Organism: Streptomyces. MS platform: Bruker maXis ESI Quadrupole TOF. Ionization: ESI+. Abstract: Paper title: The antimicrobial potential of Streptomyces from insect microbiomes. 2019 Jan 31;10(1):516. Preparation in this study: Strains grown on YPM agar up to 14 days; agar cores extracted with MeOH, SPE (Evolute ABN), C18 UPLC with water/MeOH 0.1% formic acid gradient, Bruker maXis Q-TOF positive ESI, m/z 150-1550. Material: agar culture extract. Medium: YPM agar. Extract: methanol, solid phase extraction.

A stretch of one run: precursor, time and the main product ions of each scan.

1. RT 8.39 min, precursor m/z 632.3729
230.126 5
268.177 5
281.159 5
297.204 9
298.187 5
315.214 4
325.198 23
326.182 60
327.185 10
343.209 100
344.210 24
545.339 6
563.351 7
564.354 4

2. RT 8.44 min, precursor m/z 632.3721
175.149 4
268.177 8
281.160 4
282.119 4
297.204 7
298.187 6
308.172 6
325.197 22
326.182 66
327.185 11
343.208 100
344.212 15
563.354 6

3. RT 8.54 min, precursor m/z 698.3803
226.950 6
409.215 10
410.218 6
435.200 6
698.384 100

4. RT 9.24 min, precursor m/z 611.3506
261.109 6
299.161 100
300.164 26
317.172 69
318.175 19

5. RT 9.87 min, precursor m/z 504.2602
468.241 3
486.251 17
487.256 4
489.298 2
504.262 100

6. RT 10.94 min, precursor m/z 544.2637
541.395 8
544.266 100

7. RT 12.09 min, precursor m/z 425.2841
397.249 6
422.296 4
425.286 100

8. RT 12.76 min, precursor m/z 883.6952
200.954 7
226.955 5
352.918 3
411.181 3
881.705 24
883.699 100

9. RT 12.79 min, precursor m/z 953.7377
200.952 6
226.952 7
297.296 6
311.314 3
953.743 100

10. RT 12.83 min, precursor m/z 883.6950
200.954 6
301.210 4
411.189 7
771.678 4
881.704 25
883.699 100

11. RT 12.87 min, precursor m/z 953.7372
179.005 3
226.952 4
297.296 3
311.311 3
530.433 2
531.423 4
669.444 3
697.615 3
953.744 100

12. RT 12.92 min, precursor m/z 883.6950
158.967 5
226.952 3
767.287 3
768.291 3
783.689 3
807.322 4
881.704 32
883.700 100

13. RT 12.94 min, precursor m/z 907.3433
158.967 1
200.953 2
226.953 2
368.903 1
515.194 1
907.349 100

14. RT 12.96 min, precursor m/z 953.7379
158.967 3
226.954 4
297.296 4
311.311 5
315.305 3
697.610 3
953.743 100

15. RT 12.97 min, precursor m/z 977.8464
200.953 5
226.953 6
907.349 13
908.351 13
937.871 3
938.861 3
977.852 100

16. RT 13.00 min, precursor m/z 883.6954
200.953 2
226.951 2
783.684 2
881.613 4
881.705 33
883.700 100

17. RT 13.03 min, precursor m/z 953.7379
158.966 4
179.002 2
200.954 3
226.952 3
297.298 3
298.302 2
311.311 2
413.266 2
445.330 2
529.427 3
953.744 100

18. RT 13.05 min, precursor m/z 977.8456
158.966 3
200.953 4
640.851 3
937.858 3
938.855 3
939.854 3
977.853 100

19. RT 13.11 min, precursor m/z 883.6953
183.017 3
200.953 3
226.954 3
336.929 2
413.265 2
519.388 2
783.691 2
881.703 36
883.701 100

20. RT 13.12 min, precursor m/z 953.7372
158.966 2
193.017 2
193.055 2
200.952 2
226.951 4
297.298 4
311.311 1
529.428 1
530.429 2
531.427 1
951.817 1
951.878 1
953.743 100

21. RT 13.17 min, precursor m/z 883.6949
200.953 2
226.953 3
783.686 3
881.704 34
883.700 100

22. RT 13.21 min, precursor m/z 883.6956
200.954 2
226.952 3
336.927 2
529.426 2
783.688 2
881.704 31
883.701 100

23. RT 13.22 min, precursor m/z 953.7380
179.003 3
193.053 3
226.952 2
297.296 4
311.312 2
431.281 2
445.333 2
529.429 1
530.431 2
546.869 2
698.621 1
949.825 2
951.816 2
953.744 100

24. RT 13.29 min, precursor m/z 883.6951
200.953 4
216.946 2
226.952 2
439.219 2
520.387 2
549.193 2
771.666 2
772.671 2
783.693 4
881.704 36
883.700 100

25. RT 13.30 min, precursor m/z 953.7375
158.965 1
179.004 2
193.057 2
200.953 3
226.952 2
297.295 3
298.299 2
311.311 3
329.243 2
445.332 2
519.319 2
529.424 3
549.191 1
953.743 100

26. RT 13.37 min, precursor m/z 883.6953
200.953 4
226.951 2
519.387 2
772.665 1
783.688 2
881.705 33
881.865 1
883.701 100

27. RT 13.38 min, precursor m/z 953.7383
158.969 2
179.001 1
193.018 1
193.055 1
200.953 3
226.952 3
249.078 1
267.037 1
277.145 1
297.297 1
311.311 3
315.307 1
381.386 1
529.432 2
530.431 2
531.430 1
698.609 1
949.826 2
951.727 1
951.821 2
953.743 100

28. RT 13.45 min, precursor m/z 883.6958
200.952 2
226.951 3
520.382 2
772.665 2
783.682 2
881.703 36
883.700 100

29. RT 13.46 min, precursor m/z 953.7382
158.966 2
193.054 2
200.953 3
277.146 2
297.297 2
298.298 1
311.316 3
315.307 2
529.430 2
548.439 1
949.821 2
953.743 100

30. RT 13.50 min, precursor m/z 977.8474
158.966 2
179.003 2
200.954 3
226.951 3
937.860 3
938.863 3
939.864 2
940.868 2
977.853 100

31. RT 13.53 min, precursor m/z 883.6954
200.954 3
226.953 3
441.296 1
783.693 2
881.703 35
883.700 100

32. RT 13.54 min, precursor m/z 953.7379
158.965 1
179.003 1
193.056 1
226.952 4
297.296 4
298.299 3
311.315 1
445.333 2
446.336 1
529.428 2
530.423 1
614.854 2
951.826 1
951.870 1
953.744 100

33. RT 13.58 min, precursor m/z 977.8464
158.966 2
179.003 2
200.953 3
226.952 4
937.858 2
938.863 3
939.870 2
940.867 2
974.714 2
977.852 100

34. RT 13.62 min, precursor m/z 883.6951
158.966 1
193.054 1
200.954 2
226.951 3
445.336 2
478.880 1
772.674 2
783.688 2
881.704 32
883.701 100

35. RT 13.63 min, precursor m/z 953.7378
179.003 2
193.057 1
200.952 2
226.952 4
297.297 2
298.301 1
311.313 1
381.391 3
529.429 3
530.427 1
532.429 1
949.822 1
950.823 2
951.823 2
953.745 100

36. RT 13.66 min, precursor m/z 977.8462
158.966 2
179.004 5
200.954 3
226.952 3
937.861 5
938.865 4
939.863 4
940.859 2
977.852 100

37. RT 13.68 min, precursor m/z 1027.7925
158.965 6
200.954 7
226.952 11
311.311 4
603.481 5
770.673 4
1023.867 5
1025.800 51
1027.799 100

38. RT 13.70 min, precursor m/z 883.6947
200.954 2
226.952 1
436.293 1
478.878 2
771.668 2
772.668 2
773.676 1
783.683 2
881.703 28
881.945 2
883.700 100

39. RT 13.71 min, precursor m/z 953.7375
179.003 1
193.054 2
200.953 3
226.951 3
267.035 1
277.147 1
297.297 5
298.302 1
312.315 1
381.389 1
446.338 2
529.426 2
530.430 1
949.830 2
951.728 1
953.743 100

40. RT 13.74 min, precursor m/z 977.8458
158.966 3
179.001 2
200.952 3
226.951 4
937.859 3
938.862 5
939.859 3
977.852 100
